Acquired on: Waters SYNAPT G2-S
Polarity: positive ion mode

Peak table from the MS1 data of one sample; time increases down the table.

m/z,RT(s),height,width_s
125.097,181,3.4e3,5
149.060,181,2.9e3,5
167.107,181,2.6e3,8
264.121,181,2.6e3,6
191.143,181,2.3e3,5
139.112,181,2.1e3,5
265.108,181,7.3e2,5
195.137,181,6.6e2,11
238.108,181,4.3e2,8
385.184,181,4.1e2,5
173.059,181,3.9e2,6
150.100,181,3.8e2,7
320.153,181,3.6e2,8
447.092,182,7.1e3,4
209.154,182,8.4e2,9
287.198,182,7.3e2,4
369.153,182,6.9e2,8
237.148,183,5.6e3,5
251.162,183,3.3e3,5
219.138,183,2.7e3,6
295.152,183,7.4e2,13
123.117,183,6.7e2,5
244.155,183,6.6e2,7
206.045,183,4.7e2,11
266.175,183,4.6e2,4
227.070,183,4.2e2,5
315.133,183,3.9e2,4
188.107,183,3.9e2,10
243.101,184,1.7e3,4
193.159,184,1.1e3,6
211.169,184,9.5e2,6
321.168,184,8.6e2,6
330.227,184,8.0e2,4
341.995,184,5.9e2,3
228.063,185,5.1e3,4
118.065,185,1.5e3,4
206.081,185,1.3e3,4
244.029,185,1.3e3,3
413.214,185,1.3e3,4
245.154,185,6.8e2,4
113.987,185,5.0e2,4
267.125,185,4.4e2,9
368.112,185,4.4e2,4
181.086,186,3.5e3,4
293.042,186,9.8e2,19
302.196,186,7.5e2,4
255.159,186,5.6e2,7
297.171,186,4.3e2,11
161.097,186,4.2e2,20
265.143,186,3.4e2,14
449.107,187,4.5e3,5
149.060,187,1.4e3,6
471.088,187,1.1e3,4
153.018,187,7.6e2,4
313.161,187,6.8e2,8
237.124,188,7.0e3,4
279.134,188,3.7e3,4
335.100,188,1.4e3,6
150.092,188,1.2e3,4
195.112,188,9.6e2,4
276.127,188,8.1e2,5
204.102,189,1.6e3,4
193.122,189,1.5e3,5
253.143,189,1.1e3,4
135.081,189,1.0e3,7
105.070,189,9.1e2,8
234.149,189,7.2e2,4
1132.109,189,3.8e2,4
222.113,189,3.6e2,6
226.144,190,5.8e3,4
243.102,190,4.2e3,4
383.113,190,3.3e3,3
351.017,190,3.3e3,16
436.160,190,3.0e3,4
151.112,190,1.4e3,5
419.133,190,1.1e3,6
123.045,190,1.0e3,5
267.120,190,6.8e2,6
107.050,190,6.2e2,4
346.168,190,6.0e2,9
379.222,190,5.9e2,5
442.120,190,5.7e2,5
225.149,190,5.1e2,12
270.052,190,3.6e2,17
293.140,190,3.5e2,8
269.137,191,1.4e3,4
165.128,191,1.3e3,5
211.133,191,1.2e3,4
260.101,191,8.0e2,3
394.150,191,4.9e2,3
265.105,191,3.9e2,13
144.102,191,3.4e2,39
147.117,192,6.5e2,13
184.132,192,5.6e2,4
163.112,193,6.5e3,5
121.101,193,3.7e3,5
240.160,193,3.3e3,6
191.144,193,2.8e3,5
192.139,193,1.7e3,5
135.117,193,1.6e3,5
145.102,193,1.6e3,5
209.154,193,1.3e3,5
173.132,193,9.5e2,7
294.110,193,8.8e2,4
376.222,193,7.1e2,20
220.133,193,6.7e2,7
407.168,193,6.2e2,3
109.065,193,5.9e2,7
311.146,193,4.7e2,12
425.176,194,6.8e2,7
266.139,196,3.0e3,5
235.133,196,2.7e3,7
275.126,196,1.7e3,5
217.123,196,1.7e3,5
463.086,196,1.6e3,5
207.138,196,1.5e3,8
189.127,196,1.5e3,5
485.068,196,1.4e3,4
106.065,196,1.2e3,4
171.117,196,6.4e2,9
136.922,196,4.4e2,12
371.167,196,3.8e2,6
267.132,196,3.8e2,6
507.113,197,4.0e3,5
412.142,197,2.8e3,7
396.111,197,1.8e3,5
475.086,197,7.7e2,5
325.086,197,6.9e2,4
279.081,197,6.3e2,4
331.082,197,6.1e2,7
265.141,197,5.1e2,9
151.076,197,4.6e2,6
248.129,197,4.2e2,15
411.133,197,3.9e2,3
256.155,198,5.5e3,6
181.123,198,2.8e3,4
459.129,198,2.8e3,4
418.281,198,7.9e2,3
239.126,198,6.7e2,3
210.149,198,5.2e2,9
325.027,198,4.5e2,6
395.208,198,3.6e2,3
195.102,198,3.5e2,9
415.164,199,3.2e3,3
227.059,199,2.8e3,5
161.060,199,1.8e3,4
211.095,199,1.2e3,5
477.105,199,1.2e3,5
242.082,199,1.2e3,3
280.152,199,9.7e2,4
199.181,199,9.2e2,3
219.138,199,7.6e2,13
145.068,199,7.3e2,4
513.132,199,7.3e2,3
301.073,199,5.3e2,16
209.049,199,4.6e2,5
401.177,199,4.3e2,4
297.168,199,4.1e2,10
430.124,199,4.0e2,5
250.145,199,3.5e2,13
385.180,199,3.5e2,6
261.121,200,4.9e3,3
344.255,200,1.1e3,4
287.092,200,1.1e3,8
311.182,200,6.6e2,4
133.065,200,6.6e2,4
218.154,200,4.7e2,4
235.170,200,4.6e2,5
130.087,200,4.4e2,3
176.107,200,3.4e2,5
197.129,201,7.5e3,4
337.160,201,9.4e2,4
365.121,201,7.2e2,4
202.124,201,5.5e2,4
374.253,201,5.2e2,3
307.119,201,5.2e2,4
612.229,201,3.4e2,6
263.129,201,3.4e2,29
460.211,202,1.2e3,4
295.153,202,6.6e2,11
202.050,202,6.6e2,4
162.113,202,3.9e2,5
426.223,202,3.8e2,4
358.223,203,8.1e2,7
158.063,203,8.0e2,3
525.129,203,4.6e2,4
303.088,203,4.1e2,10
348.147,203,3.6e2,9
197.081,204,2.8e3,4
293.138,204,2.7e3,5
504.207,204,1.7e3,4
509.164,204,1.6e3,4
477.105,204,1.0e3,5
311.148,204,1.0e3,4
230.138,204,9.3e2,7
275.092,204,6.0e2,4
196.954,204,5.1e2,7
493.098,204,5.1e2,5
252.122,204,4.9e2,8
416.263,204,4.1e2,4
130.065,205,4.5e3,4
176.071,205,1.5e3,4
165.092,205,1.1e3,5
197.117,205,7.9e2,8
279.170,205,6.3e2,4
376.218,205,4.2e2,4
413.142,205,3.7e2,9
238.105,206,4.7e3,5
141.091,206,4.0e3,4
193.087,206,1.9e3,5
247.134,206,1.4e3,5
170.118,206,1.3e3,3
198.113,206,1.2e3,4
216.124,206,1.2e3,4
407.171,206,4.6e2,8
301.070,206,3.7e2,7
352.037,206,3.5e2,4
199.115,206,3.4e2,7
229.122,207,1.6e3,4
508.181,207,1.5e3,4
315.123,207,7.8e2,3
248.133,207,3.8e2,7
234.149,208,6.8e3,4
233.141,208,6.6e3,4
209.117,208,4.0e3,6
173.084,208,2.6e3,4
218.118,208,2.1e3,4
172.076,208,1.7e3,4
186.091,208,1.7e3,4
204.139,208,1.5e3,4
144.081,208,1.3e3,8
181.086,208,7.4e2,5
113.965,208,3.8e2,9
235.133,209,2.8e3,6
342.055,209,1.9e3,6
168.102,209,1.1e3,5
122.097,209,1.1e3,6
275.125,209,9.7e2,7
411.162,209,9.0e2,7
360.065,209,4.6e2,6
165.128,209,3.8e2,15
132.081,209,3.7e2,7
247.092,210,1.8e3,6
385.183,210,1.4e3,5
195.101,210,8.0e2,7
205.087,210,7.0e2,5
142.068,210,5.5e2,6
162.022,212,3.0e3,5
354.137,212,1.9e3,5
210.149,212,7.1e2,5
344.153,212,6.4e2,7
374.253,212,5.8e2,8
169.123,212,5.3e2,8
158.096,212,4.5e2,7
256.155,213,5.0e3,5
133.102,213,4.1e3,6
211.169,213,3.5e3,5
271.060,213,3.4e3,5
119.086,213,2.7e3,5
193.159,213,2.6e3,6
425.154,213,2.3e3,5
369.191,213,2.1e3,5
238.144,213,1.9e3,5
387.202,213,1.5e3,4
336.025,213,1.4e3,15
344.197,213,1.2e3,5
163.112,213,1.1e3,9
181.122,213,9.9e2,6
541.094,213,9.7e2,5
135.117,213,7.5e2,6
225.106,213,6.0e2,3
252.159,213,5.6e2,6
341.217,214,8.5e2,4
147.118,214,6.8e2,10
125.096,214,6.7e2,5
233.153,214,5.8e2,4
337.017,214,4.5e2,7
523.114,214,4.4e2,9
110.060,214,3.8e2,5
372.238,215,3.1e3,5
254.139,215,2.0e3,5
179.107,215,1.7e3,5
153.091,215,1.6e3,4
294.131,215,1.3e3,5
268.155,215,7.7e2,5
199.076,215,5.9e2,22
308.147,216,8.8e2,4
194.119,216,5.2e2,6
181.065,216,3.6e2,6
461.108,217,4.2e3,5
353.032,217,6.6e2,7
390.981,217,5.4e2,13
165.055,217,4.6e2,4
387.197,217,3.7e2,9
277.047,218,6.0e3,14
253.144,218,7.7e2,12
227.070,218,6.1e2,25
293.021,218,5.7e2,13
275.091,218,5.2e2,7
137.060,218,5.1e2,8
197.080,218,3.5e2,5
413.996,219,9.2e2,12
513.138,219,7.1e2,7
433.001,219,6.7e2,10
339.017,219,6.0e2,13
416.264,219,5.2e2,4
293.019,219,4.9e2,23
214.144,219,4.8e2,4
493.032,219,4.7e2,9
357.003,219,4.2e2,23
207.102,220,8.4e2,7
163.075,220,5.7e2,11
299.030,220,3.8e2,12
239.139,221,3.9e3,5
134.097,221,3.4e3,4
221.128,221,2.2e3,5
263.139,221,1.4e3,7
197.129,221,8.5e2,4
193.133,221,6.4e2,5
303.131,222,5.5e3,4
308.059,222,3.5e3,4
220.043,222,3.0e3,4
266.049,222,2.7e3,4
148.113,222,2.2e3,4
176.107,222,2.0e3,5
330.040,222,1.5e3,4
267.122,222,7.1e2,7
211.145,222,6.7e2,5
173.134,222,5.5e2,6
406.083,222,5.4e2,7
225.077,222,4.7e2,5
309.168,222,4.4e2,3
137.096,222,3.6e2,5
153.128,223,7.1e3,4
149.133,223,6.7e3,4
293.136,223,6.3e3,4
206.154,223,5.7e3,4
195.138,223,5.5e3,4
253.143,223,4.1e3,4
181.086,223,3.8e3,4
118.050,223,3.6e3,4
217.123,223,3.2e3,4
308.119,223,3.0e3,4
133.102,223,3.0e3,4
577.280,223,2.8e3,4
159.117,223,2.2e3,4
135.081,223,2.2e3,4
193.123,223,2.0e3,5
224.165,223,1.7e3,4
151.112,223,1.7e3,4
182.082,223,1.7e3,4
207.138,223,1.6e3,4
189.128,223,1.6e3,4
100.040,223,1.1e3,4
107.086,223,1.1e3,5
195.101,223,1.1e3,4
290.106,223,8.9e2,5
121.101,223,8.1e2,10
131.086,223,7.2e2,5
323.185,223,7.2e2,5
368.150,223,6.8e2,5
123.081,223,6.3e2,4
105.070,223,6.2e2,7
175.113,223,5.8e2,6
193.085,223,4.6e2,5
107.049,223,4.4e2,4
196.097,223,4.0e2,5
117.070,223,3.8e2,7
109.065,223,3.7e2,9
247.171,223,3.6e2,5
161.133,223,3.5e2,9
495.238,224,2.7e3,4
311.143,224,1.8e3,6
210.111,224,1.7e3,6
147.081,224,5.9e2,6
113.986,224,5.1e2,5
205.122,224,4.9e2,7
184.097,224,4.3e2,7
291.121,224,3.7e2,7
209.117,225,3.5e3,5
226.076,225,1.4e3,3
286.106,225,9.5e2,7
411.163,225,7.5e2,3
188.128,225,6.3e2,4
251.131,225,6.0e2,10
396.171,225,5.8e2,5
203.110,226,4.4e3,5
507.113,226,3.3e3,5
125.096,226,2.7e3,5
397.179,226,1.5e3,5
220.136,226,1.2e3,6
143.107,226,1.0e3,5
331.081,226,9.4e2,5
191.143,226,8.2e2,14
209.154,226,8.1e2,5
192.139,226,7.6e2,4
216.139,226,7.2e2,4
192.103,226,4.0e2,13
156.066,228,1.0e3,5
163.112,228,9.6e2,10
